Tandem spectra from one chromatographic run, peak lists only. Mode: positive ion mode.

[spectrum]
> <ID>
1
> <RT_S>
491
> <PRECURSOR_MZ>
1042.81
{123.04, 18};
{158.97, 18};
{163.17, 19};
{207.10, 20};
{216.92, 18};
{226.33, 22};
{226.95, 100};
{251.12, 20};
{292.95, 21};
{362.93, 23};
{430.91, 49};
{464.26, 19};
{498.90, 18};
{498.96, 18};
{685.47, 23};
{707.45, 19};
{738.24, 20};
{761.87, 22};
{796.21, 20};
{808.27, 18};
{889.99, 18};
{943.45, 20}

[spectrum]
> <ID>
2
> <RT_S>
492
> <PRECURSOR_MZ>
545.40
{135.01, 24};
{140.96, 45};
{143.52, 28};
{169.15, 21};
{202.02, 26};
{208.96, 26};
{223.13, 25};
{226.96, 22};
{338.56, 22};
{359.29, 23};
{373.23, 29};
{403.33, 22};
{473.36, 27};
{479.31, 22};
{487.41, 37};
{489.37, 23};
{499.45, 22};
{542.84, 27};
{543.37, 49};
{543.43, 32};
{543.46, 23};
{545.40, 100}

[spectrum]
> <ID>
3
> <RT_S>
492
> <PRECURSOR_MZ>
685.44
{53.95, 25};
{95.85, 29};
{102.07, 38};
{102.43, 25};
{137.06, 38};
{158.96, 25};
{208.11, 23};
{226.95, 31};
{230.93, 26};
{242.91, 30};
{280.43, 39};
{299.69, 24};
{355.26, 24};
{362.92, 23};
{456.86, 27};
{477.39, 26};
{487.23, 24};
{546.92, 26};
{649.93, 33};
{651.38, 28};
{662.95, 26};
{685.44, 100}

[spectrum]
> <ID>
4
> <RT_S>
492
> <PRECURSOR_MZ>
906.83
{91.60, 14};
{135.12, 14};
{158.96, 35};
{172.70, 13};
{199.01, 14};
{226.95, 100};
{227.95, 12};
{280.17, 12};
{294.95, 17};
{362.93, 16};
{399.20, 12};
{430.91, 22};
{430.97, 13};
{431.93, 18};
{439.33, 13};
{521.30, 12};
{702.23, 12};
{741.51, 12};
{770.61, 12};
{808.73, 12};
{841.66, 16};
{856.73, 16}

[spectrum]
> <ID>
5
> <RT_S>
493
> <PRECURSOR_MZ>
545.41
{161.07, 32};
{166.79, 35};
{172.10, 30};
{184.90, 29};
{273.18, 32};
{276.11, 38};
{291.13, 33};
{309.18, 34};
{319.19, 37};
{361.34, 30};
{375.26, 31};
{385.21, 39};
{466.12, 35};
{472.12, 43};
{490.37, 36};
{510.38, 32};
{542.68, 35};
{543.41, 54};
{543.51, 84};
{543.80, 42};
{545.27, 32};
{545.40, 100}

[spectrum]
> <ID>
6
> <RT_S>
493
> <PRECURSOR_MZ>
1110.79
{55.39, 33};
{158.96, 59};
{226.95, 73};
{226.98, 33};
{290.18, 35};
{322.10, 39};
{362.92, 45};
{417.23, 35};
{430.92, 84};
{431.95, 39};
{506.84, 40};
{566.88, 100};
{566.91, 36};
{636.87, 34};
{713.69, 34};
{733.47, 35};
{744.44, 34};
{755.73, 44};
{759.75, 34};
{772.77, 40};
{841.21, 37};
{878.02, 33}

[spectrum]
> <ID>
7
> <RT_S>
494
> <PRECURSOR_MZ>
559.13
{68.44, 31};
{90.98, 33};
{146.93, 35};
{151.44, 33};
{152.07, 33};
{170.96, 40};
{193.47, 38};
{222.90, 35};
{230.94, 33};
{240.92, 42};
{241.92, 31};
{241.95, 41};
{250.05, 33};
{271.12, 31};
{377.27, 31};
{457.27, 36};
{473.29, 35};
{491.24, 35};
{501.48, 37};
{556.46, 37};
{558.86, 42};
{559.13, 100}

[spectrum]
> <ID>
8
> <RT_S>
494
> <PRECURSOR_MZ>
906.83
{93.64, 21};
{110.66, 27};
{158.96, 53};
{223.90, 30};
{226.37, 23};
{226.95, 100};
{294.96, 23};
{360.24, 24};
{362.93, 49};
{364.94, 21};
{388.95, 37};
{429.86, 23};
{430.91, 74};
{430.96, 25};
{482.24, 24};
{498.89, 24};
{636.91, 22};
{642.84, 24};
{658.77, 23};
{851.72, 24};
{889.23, 28};
{903.17, 25}

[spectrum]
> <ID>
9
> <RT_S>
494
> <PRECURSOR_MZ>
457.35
{92.69, 23};
{110.21, 12};
{152.96, 22};
{189.09, 27};
{226.95, 16};
{249.14, 20};
{255.13, 31};
{264.39, 16};
{278.92, 15};
{284.89, 20};
{301.18, 15};
{309.12, 25};
{313.20, 11};
{322.87, 17};
{361.24, 26};
{387.19, 15};
{411.29, 17};
{415.31, 26};
{416.88, 15};
{443.35, 17};
{457.10, 20};
{457.35, 100}

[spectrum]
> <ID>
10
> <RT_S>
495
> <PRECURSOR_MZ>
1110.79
{47.01, 18};
{105.12, 18};
{137.06, 17};
{158.96, 36};
{174.94, 16};
{226.95, 100};
{228.96, 22};
{239.16, 16};
{271.00, 18};
{294.94, 16};
{362.93, 21};
{363.93, 17};
{380.25, 17};
{427.31, 20};
{431.92, 22};
{498.91, 24};
{559.17, 18};
{641.58, 18};
{685.92, 17};
{725.28, 21};
{822.25, 24};
{822.86, 20}

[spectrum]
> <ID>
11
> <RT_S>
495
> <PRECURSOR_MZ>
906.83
{113.37, 12};
{135.00, 13};
{158.96, 18};
{214.40, 12};
{226.64, 12};
{226.95, 100};
{246.14, 15};
{277.18, 17};
{294.94, 14};
{314.26, 12};
{362.93, 45};
{369.28, 12};
{430.92, 41};
{452.21, 11};
{488.88, 12};
{565.16, 12};
{568.84, 20};
{589.89, 14};
{670.90, 15};
{703.36, 13};
{789.87, 16};
{848.73, 13}

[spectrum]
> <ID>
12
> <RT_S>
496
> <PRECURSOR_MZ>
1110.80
{57.18, 20};
{87.14, 19};
{158.96, 44};
{197.10, 19};
{226.95, 100};
{275.16, 19};
{301.20, 24};
{357.23, 19};
{362.93, 31};
{367.76, 18};
{391.15, 19};
{428.31, 18};
{430.92, 29};
{439.15, 20};
{462.90, 25};
{481.42, 20};
{498.91, 25};
{515.46, 19};
{566.89, 25};
{567.88, 21};
{870.23, 23};
{955.69, 19}

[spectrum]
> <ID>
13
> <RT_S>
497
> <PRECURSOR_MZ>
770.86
{65.35, 10};
{89.63, 9};
{123.05, 10};
{131.33, 9};
{138.47, 9};
{158.96, 51};
{226.95, 100};
{227.00, 9};
{229.04, 10};
{239.84, 9};
{298.91, 9};
{362.92, 9};
{362.94, 14};
{364.93, 10};
{390.08, 9};
{433.34, 9};
{615.43, 9};
{691.03, 9};
{702.95, 9};
{732.93, 9};
{767.70, 10};
{770.99, 9}

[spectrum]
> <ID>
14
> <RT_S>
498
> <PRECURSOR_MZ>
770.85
{47.09, 12};
{81.59, 11};
{115.86, 10};
{135.15, 9};
{158.96, 26};
{173.43, 9};
{173.98, 10};
{175.95, 9};
{181.09, 9};
{211.45, 11};
{226.53, 10};
{226.95, 100};
{277.18, 13};
{294.94, 20};
{338.33, 9};
{347.12, 9};
{362.93, 19};
{531.10, 9};
{680.41, 9};
{732.76, 9};
{744.83, 11};
{770.86, 13}

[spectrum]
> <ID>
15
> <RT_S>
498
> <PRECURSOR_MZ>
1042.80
{62.56, 32};
{112.89, 33};
{121.73, 31};
{132.72, 30};
{157.09, 33};
{158.96, 62};
{188.31, 34};
{208.62, 29};
{217.67, 33};
{226.88, 31};
{226.95, 100};
{259.08, 32};
{264.99, 32};
{362.92, 89};
{430.91, 52};
{430.97, 35};
{441.18, 34};
{498.90, 53};
{566.88, 30};
{642.43, 30};
{704.43, 40};
{794.42, 41}

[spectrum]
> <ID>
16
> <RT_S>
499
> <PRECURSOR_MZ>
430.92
{56.32, 23};
{149.10, 17};
{149.81, 22};
{158.96, 100};
{160.96, 19};
{178.05, 18};
{226.95, 30};
{226.97, 7};
{227.14, 18};
{240.10, 10};
{245.11, 21};
{289.66, 17};
{300.88, 12};
{304.85, 15};
{311.29, 28};
{317.16, 4};
{359.21, 13};
{373.23, 25}

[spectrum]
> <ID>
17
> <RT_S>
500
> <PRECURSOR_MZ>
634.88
{64.00, 14};
{90.98, 17};
{99.14, 12};
{148.13, 12};
{158.97, 100};
{161.02, 26};
{171.06, 13};
{224.56, 12};
{226.95, 58};
{228.96, 19};
{298.91, 13};
{321.19, 12};
{347.26, 12};
{358.17, 13};
{360.07, 13};
{422.09, 13};
{481.85, 13};
{545.91, 15};
{587.32, 14};
{598.91, 13};
{632.47, 15};
{634.94, 24}

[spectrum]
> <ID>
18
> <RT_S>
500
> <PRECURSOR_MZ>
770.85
{81.09, 11};
{94.25, 11};
{112.67, 9};
{134.35, 9};
{158.97, 26};
{213.75, 10};
{215.58, 12};
{226.95, 100};
{263.17, 9};
{362.92, 21};
{366.89, 10};
{393.27, 10};
{445.37, 11};
{492.82, 10};
{542.79, 10};
{545.42, 9};
{600.42, 10};
{610.56, 9};
{712.79, 11};
{727.49, 9};
{737.95, 10};
{767.71, 10}

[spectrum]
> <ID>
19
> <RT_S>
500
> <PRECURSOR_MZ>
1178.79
{158.98, 24};
{226.95, 100};
{235.06, 30};
{243.01, 31};
{353.05, 27};
{360.22, 30};
{362.93, 52};
{365.04, 27};
{430.92, 39};
{431.95, 23};
{435.90, 24};
{447.90, 26};
{493.37, 25};
{498.90, 29};
{516.33, 30};
{590.39, 24};
{634.94, 31};
{645.42, 22};
{679.91, 23};
{692.40, 24};
{801.88, 27};
{1133.83, 24}

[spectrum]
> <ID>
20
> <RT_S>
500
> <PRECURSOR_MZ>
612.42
{64.74, 15};
{135.00, 20};
{147.01, 15};
{226.95, 14};
{298.91, 14};
{311.30, 17};
{320.87, 16};
{343.23, 14};
{349.19, 15};
{375.00, 18};
{388.98, 14};
{401.22, 15};
{524.78, 14};
{553.29, 14};
{556.39, 15};
{561.37, 17};
{587.04, 15};
{609.85, 14};
{610.09, 18};
{610.34, 24};
{610.77, 15};
{612.42, 100}

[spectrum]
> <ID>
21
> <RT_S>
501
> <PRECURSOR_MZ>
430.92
{46.72, 28};
{90.98, 61};
{99.57, 20};
{103.96, 34};
{151.04, 33};
{153.16, 22};
{157.23, 23};
{158.97, 100};
{160.02, 25};
{184.89, 30};
{226.96, 21};
{227.95, 20};
{249.20, 32};
{261.11, 21};
{281.18, 29};
{289.20, 41};
{289.86, 31};
{298.11, 26};
{311.30, 39};
{389.32, 31};
{429.25, 27};
{429.33, 29}

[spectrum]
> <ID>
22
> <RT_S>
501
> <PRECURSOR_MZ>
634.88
{53.89, 22};
{111.04, 26};
{119.05, 26};
{130.34, 23};
{140.96, 21};
{145.02, 31};
{158.96, 100};
{159.01, 28};
{217.08, 28};
{226.95, 68};
{227.97, 30};
{279.00, 21};
{336.22, 27};
{451.21, 22};
{489.39, 26};
{573.45, 22};
{576.41, 33};
{609.42, 25};
{609.78, 32};
{615.47, 24};
{618.66, 32};
{631.53, 32}

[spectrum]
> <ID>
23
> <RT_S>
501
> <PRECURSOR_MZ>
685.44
{83.63, 7};
{130.01, 6};
{169.05, 7};
{172.38, 6};
{225.05, 8};
{271.17, 7};
{281.04, 9};
{290.20, 7};
{346.00, 8};
{399.17, 7};
{417.24, 7};
{606.78, 7};
{612.68, 6};
{631.37, 6};
{649.44, 7};
{658.39, 7};
{662.78, 8};
{663.78, 10};
{664.40, 7};
{669.57, 6};
{685.44, 100};
{685.54, 9}

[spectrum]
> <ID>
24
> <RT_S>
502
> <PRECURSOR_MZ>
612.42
{116.11, 28};
{175.03, 24};
{189.09, 32};
{200.96, 26};
{223.12, 30};
{225.12, 27};
{237.12, 25};
{238.16, 28};
{247.16, 24};
{255.15, 27};
{263.12, 24};
{299.07, 28};
{323.23, 25};
{382.47, 29};
{419.98, 27};
{487.37, 24};
{537.38, 25};
{545.37, 29};
{577.92, 25};
{604.74, 29};
{610.07, 35};
{612.42, 100}

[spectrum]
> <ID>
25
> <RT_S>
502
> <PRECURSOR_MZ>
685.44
{137.05, 4};
{233.18, 4};
{251.14, 5};
{265.14, 4};
{277.15, 4};
{347.19, 4};
{388.07, 4};
{395.18, 4};
{398.20, 4};
{433.70, 5};
{552.44, 4};
{597.55, 4};
{617.51, 4};
{625.58, 5};
{682.12, 5};
{683.42, 6};
{683.57, 6};
{683.59, 6};
{683.79, 5};
{685.44, 100};
{685.56, 9};
{685.58, 10}

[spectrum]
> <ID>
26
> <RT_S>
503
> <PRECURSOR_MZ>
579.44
{93.07, 18};
{124.09, 20};
{181.05, 17};
{223.10, 19};
{226.95, 18};
{239.12, 19};
{262.91, 19};
{279.12, 19};
{301.21, 100};
{302.22, 41};
{305.19, 18};
{323.22, 20};
{363.27, 19};
{369.23, 17};
{465.36, 18};
{471.43, 18};
{473.37, 18};
{505.33, 18};
{568.87, 18};
{577.38, 28};
{577.92, 20};
{579.43, 19}

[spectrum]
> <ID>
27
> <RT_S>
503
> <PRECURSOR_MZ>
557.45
{123.12, 15};
{137.64, 13};
{179.07, 13};
{198.06, 17};
{199.13, 15};
{277.17, 13};
{299.13, 18};
{301.21, 100};
{305.17, 12};
{402.34, 12};
{417.37, 16};
{457.29, 15};
{463.76, 13};
{483.47, 13};
{494.28, 18};
{497.45, 12};
{525.33, 15};
{541.44, 13};
{555.38, 12};
{557.26, 13};
{557.43, 15};
{557.48, 27}

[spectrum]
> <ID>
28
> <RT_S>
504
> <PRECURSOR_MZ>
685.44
{71.40, 4};
{124.53, 4};
{139.04, 5};
{147.07, 5};
{157.60, 4};
{280.89, 5};
{329.20, 5};
{357.80, 5};
{372.22, 4};
{398.99, 5};
{597.54, 5};
{605.71, 5};
{633.05, 5};
{650.42, 4};
{682.80, 6};
{683.23, 5};
{683.46, 6};
{683.54, 5};
{683.61, 8};
{685.44, 100};
{685.57, 8};
{685.61, 6}

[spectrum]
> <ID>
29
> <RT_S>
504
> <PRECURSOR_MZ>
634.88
{147.67, 13};
{158.96, 52};
{164.94, 11};
{197.46, 10};
{207.14, 11};
{226.95, 100};
{230.92, 12};
{343.23, 13};
{361.18, 10};
{367.20, 10};
{372.91, 10};
{401.30, 9};
{472.35, 14};
{497.41, 10};
{534.40, 10};
{578.85, 11};
{609.42, 10};
{610.10, 10};
{632.43, 10};
{632.85, 10};
{634.93, 13};
{634.96, 10}

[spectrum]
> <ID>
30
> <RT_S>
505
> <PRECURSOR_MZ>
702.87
{56.31, 13};
{142.13, 15};
{158.96, 62};
{191.07, 12};
{201.38, 14};
{211.80, 12};
{226.95, 100};
{226.99, 19};
{291.73, 12};
{295.20, 13};
{348.91, 16};
{388.86, 12};
{418.29, 12};
{457.48, 14};
{489.49, 15};
{551.17, 12};
{586.54, 15};
{602.08, 12};
{678.77, 13};
{700.47, 19};
{700.59, 13};
{700.64, 13}

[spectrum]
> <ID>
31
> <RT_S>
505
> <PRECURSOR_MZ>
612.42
{76.03, 12};
{135.01, 12};
{137.06, 12};
{150.70, 14};
{158.96, 13};
{158.98, 13};
{197.12, 13};
{222.08, 12};
{270.98, 15};
{283.26, 16};
{298.91, 12};
{415.04, 13};
{441.31, 13};
{505.34, 13};
{545.26, 12};
{560.11, 16};
{561.38, 14};
{569.35, 13};
{577.35, 13};
{609.08, 15};
{612.36, 13};
{612.41, 100}

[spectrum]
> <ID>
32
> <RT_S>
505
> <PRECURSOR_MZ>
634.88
{45.75, 23};
{104.45, 26};
{106.17, 22};
{110.04, 35};
{132.99, 30};
{158.96, 100};
{188.54, 28};
{226.95, 90};
{227.96, 46};
{284.84, 25};
{294.94, 22};
{298.17, 22};
{399.18, 24};
{405.20, 24};
{425.26, 23};
{428.12, 29};
{447.47, 24};
{491.34, 32};
{496.35, 28};
{532.32, 24};
{568.29, 23};
{634.93, 23}

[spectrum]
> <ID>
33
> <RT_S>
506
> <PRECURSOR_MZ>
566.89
{79.31, 13};
{90.98, 16};
{107.84, 18};
{158.90, 13};
{158.96, 65};
{161.02, 15};
{221.08, 15};
{226.95, 100};
{228.96, 13};
{230.93, 24};
{235.12, 25};
{278.14, 13};
{318.12, 14};
{334.86, 15};
{363.20, 13};
{419.28, 19};
{458.29, 13};
{489.80, 21};
{498.43, 18};
{545.86, 16};
{563.33, 14};
{564.88, 20}

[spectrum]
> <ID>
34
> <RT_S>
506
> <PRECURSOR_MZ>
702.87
{52.57, 12};
{90.81, 14};
{152.08, 13};
{155.06, 14};
{158.96, 61};
{205.13, 15};
{226.95, 100};
{235.15, 13};
{245.13, 12};
{273.06, 13};
{289.14, 14};
{363.28, 13};
{437.76, 13};
{516.49, 13};
{599.59, 16};
{681.78, 15};
{682.11, 15};
{699.21, 13};
{700.47, 13};
{700.58, 13};
{702.49, 13};
{703.03, 13}

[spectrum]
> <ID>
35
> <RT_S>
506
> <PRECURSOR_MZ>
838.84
{57.56, 11};
{78.61, 11};
{148.02, 10};
{158.96, 23};
{226.95, 100};
{227.96, 12};
{287.96, 12};
{294.98, 12};
{301.21, 14};
{362.93, 49};
{381.30, 12};
{430.90, 35};
{430.97, 14};
{431.91, 17};
{499.42, 12};
{543.39, 11};
{598.80, 12};
{672.77, 11};
{737.63, 10};
{832.19, 11};
{836.90, 11};
{838.51, 12}

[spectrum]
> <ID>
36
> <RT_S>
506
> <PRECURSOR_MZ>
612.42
{135.00, 11};
{157.12, 12};
{158.96, 13};
{169.15, 14};
{215.06, 10};
{221.09, 11};
{226.96, 14};
{255.23, 9};
{285.13, 11};
{341.13, 11};
{400.99, 11};
{429.28, 10};
{510.36, 10};
{553.34, 13};
{576.36, 12};
{577.87, 11};
{590.05, 14};
{609.39, 10};
{609.43, 12};
{609.73, 10};
{612.42, 100};
{612.53, 11}

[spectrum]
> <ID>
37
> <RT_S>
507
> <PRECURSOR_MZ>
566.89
{90.98, 19};
{99.86, 24};
{102.13, 20};
{121.10, 16};
{126.91, 16};
{134.05, 20};
{158.97, 100};
{159.97, 35};
{162.94, 33};
{178.91, 17};
{184.89, 20};
{197.75, 17};
{226.95, 80};
{230.93, 21};
{231.13, 19};
{310.32, 18};
{357.13, 16};
{357.22, 19};
{371.16, 16};
{399.47, 18};
{429.31, 17};
{432.84, 18}

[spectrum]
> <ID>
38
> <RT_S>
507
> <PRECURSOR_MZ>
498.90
{90.98, 23};
{136.59, 34};
{158.41, 22};
{158.78, 25};
{158.96, 100};
{159.97, 26};
{183.74, 20};
{226.95, 29};
{227.15, 23};
{230.92, 44};
{237.15, 23};
{246.94, 21};
{275.16, 24};
{298.91, 22};
{357.30, 26};
{385.24, 23};
{427.32, 21};
{431.34, 30};
{468.81, 32};
{495.86, 30};
{496.33, 52};
{496.39, 27}

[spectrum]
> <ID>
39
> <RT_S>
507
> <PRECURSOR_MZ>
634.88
{73.38, 17};
{105.84, 15};
{123.08, 12};
{137.06, 14};
{151.07, 12};
{158.96, 65};
{162.93, 12};
{173.09, 13};
{188.88, 13};
{189.11, 14};
{222.91, 14};
{223.14, 13};
{224.27, 11};
{226.95, 100};
{227.96, 12};
{249.11, 12};
{255.18, 12};
{385.28, 12};
{598.41, 13};
{615.48, 11};
{631.89, 13};
{634.91, 15}

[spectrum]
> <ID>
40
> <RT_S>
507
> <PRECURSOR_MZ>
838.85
{51.27, 10};
{153.31, 13};
{158.96, 32};
{158.98, 9};
{181.08, 10};
{226.89, 12};
{226.95, 100};
{227.95, 12};
{261.14, 10};
{270.98, 10};
{294.94, 14};
{295.00, 10};
{297.13, 11};
{298.92, 10};
{362.93, 22};
{363.93, 21};
{430.91, 22};
{442.48, 9};
{570.81, 9};
{809.58, 10};
{838.55, 11};
{838.77, 10}

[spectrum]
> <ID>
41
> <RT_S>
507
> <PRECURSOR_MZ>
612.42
{66.61, 17};
{147.07, 19};
{220.25, 19};
{230.94, 22};
{230.96, 20};
{247.11, 17};
{270.99, 19};
{278.09, 18};
{341.19, 19};
{458.43, 18};
{543.07, 21};
{581.43, 19};
{583.39, 19};
{583.56, 22};
{589.25, 22};
{592.37, 18};
{609.32, 32};
{609.41, 19};
{609.76, 18};
{610.42, 31};
{612.41, 100};
{612.52, 18}

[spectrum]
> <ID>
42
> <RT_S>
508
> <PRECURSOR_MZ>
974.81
{56.58, 18};
{69.66, 14};
{92.49, 14};
{158.97, 17};
{158.99, 15};
{183.32, 14};
{226.95, 100};
{227.96, 20};
{228.96, 21};
{253.49, 20};
{275.15, 22};
{294.94, 23};
{331.23, 15};
{359.86, 17};
{362.93, 59};
{362.97, 14};
{430.55, 16};
{430.91, 37};
{431.92, 14};
{435.81, 18};
{498.89, 16};
{637.50, 18}

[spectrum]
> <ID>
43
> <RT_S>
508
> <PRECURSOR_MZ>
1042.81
{53.17, 23};
{93.36, 29};
{158.96, 71};
{222.92, 27};
{224.88, 26};
{226.95, 100};
{227.95, 24};
{242.92, 23};
{362.92, 42};
{430.91, 70};
{490.35, 25};
{498.90, 29};
{566.89, 23};
{567.29, 25};
{571.30, 23};
{619.56, 23};
{638.26, 25};
{673.42, 30};
{686.55, 32};
{687.47, 23};
{702.85, 22};
{865.04, 22}

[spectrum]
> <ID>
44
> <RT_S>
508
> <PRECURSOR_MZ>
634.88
{71.97, 7};
{90.33, 7};
{90.98, 13};
{91.98, 9};
{94.85, 7};
{108.98, 8};
{135.00, 7};
{156.00, 7};
{158.96, 53};
{160.97, 7};
{179.26, 7};
{226.95, 100};
{227.96, 7};
{283.27, 7};
{337.13, 7};
{357.23, 7};
{443.29, 7};
{529.45, 6};
{567.46, 7};
{609.41, 7};
{620.64, 8};
{634.94, 7}

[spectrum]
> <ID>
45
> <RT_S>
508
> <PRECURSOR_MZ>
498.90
{49.02, 32};
{90.98, 32};
{114.73, 31};
{123.08, 33};
{158.62, 27};
{158.97, 100};
{176.10, 24};
{184.89, 44};
{197.54, 27};
{262.90, 29};
{265.95, 26};
{325.04, 26};
{364.21, 24};
{403.20, 30};
{428.22, 41};
{429.25, 27};
{429.75, 34};
{443.32, 24};
{480.26, 37};
{481.24, 23};
{495.27, 25};
{499.28, 27}

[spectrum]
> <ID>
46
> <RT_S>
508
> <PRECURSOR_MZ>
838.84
{61.99, 12};
{101.61, 9};
{103.45, 9};
{107.97, 9};
{157.53, 10};
{158.96, 37};
{191.15, 13};
{217.48, 11};
{226.95, 100};
{243.94, 13};
{249.19, 9};
{294.93, 24};
{301.22, 12};
{362.24, 10};
{362.92, 35};
{421.24, 9};
{430.91, 12};
{450.53, 9};
{471.41, 12};
{648.00, 10};
{660.77, 10};
{818.92, 9}

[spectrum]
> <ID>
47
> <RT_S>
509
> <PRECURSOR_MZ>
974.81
{158.96, 15};
{202.98, 15};
{203.10, 17};
{225.06, 15};
{226.95, 100};
{242.93, 16};
{265.18, 19};
{277.18, 15};
{294.93, 31};
{301.21, 19};
{362.93, 40};
{430.92, 33};
{447.57, 17};
{498.90, 23};
{524.83, 14};
{541.36, 15};
{592.92, 15};
{724.97, 14};
{728.71, 14};
{791.44, 15};
{904.71, 15};
{910.92, 16}

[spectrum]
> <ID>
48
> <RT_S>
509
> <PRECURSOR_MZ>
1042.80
{105.36, 16};
{138.06, 16};
{158.96, 15};
{158.98, 15};
{175.03, 18};
{198.00, 15};
{213.94, 17};
{226.95, 100};
{294.94, 26};
{362.92, 30};
{398.87, 15};
{403.98, 21};
{430.92, 52};
{447.89, 14};
{489.81, 16};
{498.91, 22};
{551.07, 16};
{567.40, 17};
{610.86, 15};
{675.64, 16};
{827.24, 21};
{906.82, 14}

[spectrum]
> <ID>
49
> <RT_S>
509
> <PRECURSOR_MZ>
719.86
{126.35, 32};
{158.96, 57};
{174.94, 33};
{226.95, 100};
{237.47, 29};
{240.92, 32};
{251.12, 32};
{267.85, 34};
{280.56, 40};
{302.22, 45};
{439.20, 30};
{540.80, 29};
{615.59, 29};
{617.30, 35};
{653.59, 32};
{663.43, 37};
{702.79, 35};
{716.31, 32};
{717.47, 65};
{717.64, 33};
{719.54, 43};
{720.00, 30}

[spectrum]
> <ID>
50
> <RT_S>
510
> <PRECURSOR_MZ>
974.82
{58.57, 18};
{86.13, 16};
{133.11, 18};
{158.96, 15};
{175.52, 16};
{193.09, 17};
{226.95, 100};
{227.95, 29};
{230.93, 19};
{249.15, 17};
{270.98, 15};
{291.15, 21};
{294.93, 24};
{311.01, 16};
{362.93, 39};
{362.97, 27};
{366.89, 15};
{430.91, 85};
{435.04, 17};
{495.37, 16};
{498.96, 15};
{838.53, 19}

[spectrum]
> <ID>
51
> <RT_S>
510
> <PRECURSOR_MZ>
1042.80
{158.96, 23};
{226.95, 100};
{230.92, 15};
{294.93, 15};
{343.23, 14};
{362.93, 27};
{363.00, 13};
{365.21, 13};
{415.18, 13};
{430.92, 27};
{499.90, 13};
{538.17, 13};
{542.88, 13};
{552.31, 13};
{566.89, 17};
{641.85, 15};
{649.99, 13};
{664.77, 13};
{684.43, 13};
{685.42, 14};
{972.71, 15};
{1014.47, 12}

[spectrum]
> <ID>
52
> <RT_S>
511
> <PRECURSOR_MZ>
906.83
{68.39, 8};
{92.53, 6};
{158.96, 13};
{161.09, 8};
{161.44, 7};
{174.46, 8};
{226.95, 100};
{228.96, 8};
{277.19, 8};
{292.16, 7};
{292.34, 7};
{298.91, 11};
{362.92, 20};
{398.93, 7};
{402.81, 7};
{404.31, 6};
{430.92, 13};
{528.76, 8};
{585.25, 8};
{807.04, 7};
{904.63, 7};
{906.74, 9}

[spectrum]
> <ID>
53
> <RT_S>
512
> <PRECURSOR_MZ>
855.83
{118.87, 34};
{158.96, 46};
{195.09, 32};
{226.95, 100};
{242.92, 35};
{261.19, 33};
{301.20, 33};
{315.15, 31};
{332.30, 30};
{345.29, 31};
{362.94, 32};
{446.92, 29};
{518.39, 29};
{557.53, 30};
{581.79, 30};
{626.85, 39};
{787.75, 28};
{804.47, 28};
{818.50, 30};
{835.71, 28};
{836.25, 30};
{853.58, 32}

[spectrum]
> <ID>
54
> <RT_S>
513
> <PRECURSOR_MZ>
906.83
{97.44, 11};
{135.00, 9};
{139.98, 9};
{154.77, 10};
{158.96, 34};
{172.78, 11};
{186.87, 10};
{226.95, 100};
{227.96, 12};
{235.13, 14};
{262.90, 12};
{275.51, 9};
{294.94, 11};
{356.08, 9};
{362.93, 32};
{430.91, 25};
{474.94, 10};
{535.32, 11};
{537.05, 11};
{608.81, 9};
{902.54, 10};
{906.72, 10}

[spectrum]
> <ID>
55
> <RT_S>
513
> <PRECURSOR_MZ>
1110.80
{118.21, 13};
{126.38, 13};
{132.99, 15};
{158.97, 16};
{172.56, 13};
{226.95, 100};
{227.95, 14};
{294.94, 25};
{362.93, 31};
{399.32, 13};
{430.91, 61};
{445.20, 15};
{524.86, 17};
{566.87, 18};
{566.92, 15};
{609.78, 15};
{615.15, 14};
{634.87, 16};
{740.75, 13};
{772.61, 15};
{783.87, 15};
{838.96, 14}

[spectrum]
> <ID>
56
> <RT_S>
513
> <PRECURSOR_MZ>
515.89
{90.17, 69};
{147.73, 85};
{156.87, 73};
{158.97, 73};
{197.11, 100};
{260.17, 90};
{276.19, 67};
{280.92, 98};
{283.92, 81};
{284.83, 65};
{292.14, 69};
{306.17, 92};
{330.88, 65};
{347.29, 73};
{356.86, 75};
{371.24, 65};
{381.18, 85};
{385.19, 87};
{385.27, 69};
{393.34, 81};
{513.32, 75};
{513.41, 79}

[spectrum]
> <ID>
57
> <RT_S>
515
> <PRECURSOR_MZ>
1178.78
{103.01, 41};
{149.74, 29};
{158.97, 31};
{159.97, 35};
{200.76, 40};
{226.95, 88};
{228.06, 29};
{294.94, 31};
{340.37, 24};
{376.33, 24};
{399.23, 32};
{420.78, 29};
{430.91, 100};
{499.92, 25};
{513.58, 42};
{563.21, 29};
{566.88, 56};
{666.76, 26};
{679.72, 25};
{764.53, 28};
{907.83, 29};
{923.81, 31}

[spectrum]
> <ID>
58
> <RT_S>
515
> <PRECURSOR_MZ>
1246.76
{158.96, 77};
{159.17, 43};
{226.95, 100};
{227.31, 46};
{259.91, 48};
{265.97, 35};
{315.23, 34};
{320.85, 36};
{338.88, 44};
{362.93, 72};
{430.92, 72};
{634.87, 34};
{635.87, 49};
{647.53, 44};
{670.91, 42};
{673.53, 38};
{678.35, 38};
{702.88, 54};
{723.75, 46};
{746.06, 39};
{791.36, 36};
{972.72, 41}

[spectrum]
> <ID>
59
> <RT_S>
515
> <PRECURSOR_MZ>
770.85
{106.20, 8};
{108.09, 10};
{158.96, 52};
{163.07, 8};
{178.05, 8};
{225.05, 8};
{226.95, 100};
{226.99, 14};
{228.96, 8};
{230.92, 11};
{294.94, 9};
{308.90, 10};
{362.92, 10};
{430.91, 12};
{583.88, 9};
{639.81, 8};
{709.59, 8};
{726.59, 9};
{748.49, 9};
{767.63, 9};
{767.71, 11};
{771.01, 10}

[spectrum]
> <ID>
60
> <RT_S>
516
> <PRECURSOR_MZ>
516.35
{158.96, 33};
{171.10, 36};
{189.09, 32};
{201.71, 36};
{226.95, 33};
{227.08, 42};
{255.10, 45};
{257.59, 35};
{263.13, 31};
{428.23, 33};
{445.83, 31};
{446.45, 48};
{457.31, 40};
{458.41, 40};
{495.33, 49};
{501.32, 35};
{514.33, 40};
{514.80, 40};
{516.03, 41};
{516.35, 100};
{516.40, 55};
{516.42, 48}

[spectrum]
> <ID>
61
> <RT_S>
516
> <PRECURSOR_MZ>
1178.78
{58.22, 24};
{116.46, 30};
{158.96, 50};
{226.95, 100};
{249.19, 26};
{294.94, 33};
{362.93, 55};
{367.17, 28};
{383.19, 26};
{430.91, 48};
{457.40, 25};
{498.90, 38};
{512.17, 32};
{517.28, 31};
{554.93, 29};
{565.26, 25};
{566.89, 40};
{578.84, 27};
{653.51, 27};
{733.63, 25};
{906.74, 28};
{913.51, 35}

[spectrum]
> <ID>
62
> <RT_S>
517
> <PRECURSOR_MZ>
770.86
{55.31, 7};
{69.07, 5};
{122.44, 7};
{158.96, 48};
{162.95, 6};
{209.14, 5};
{226.95, 100};
{227.95, 12};
{230.93, 6};
{342.94, 5};
{362.92, 8};
{430.90, 6};
{431.23, 5};
{432.28, 5};
{501.33, 7};
{556.35, 6};
{670.47, 5};
{733.32, 6};
{767.24, 7};
{767.75, 5};
{768.44, 6};
{768.84, 5}

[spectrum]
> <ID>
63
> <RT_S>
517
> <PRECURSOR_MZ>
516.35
{135.00, 25};
{158.96, 29};
{207.09, 23};
{222.12, 31};
{230.93, 40};
{242.93, 26};
{251.09, 25};
{287.14, 25};
{291.07, 24};
{305.16, 25};
{332.89, 32};
{345.18, 26};
{348.91, 30};
{369.82, 32};
{387.29, 27};
{404.32, 34};
{405.36, 28};
{418.24, 30};
{443.31, 24};
{457.32, 30};
{495.82, 27};
{516.34, 100}

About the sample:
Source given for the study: Actinomyces
MS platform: maXis
Data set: ICBG Stuffs Upload
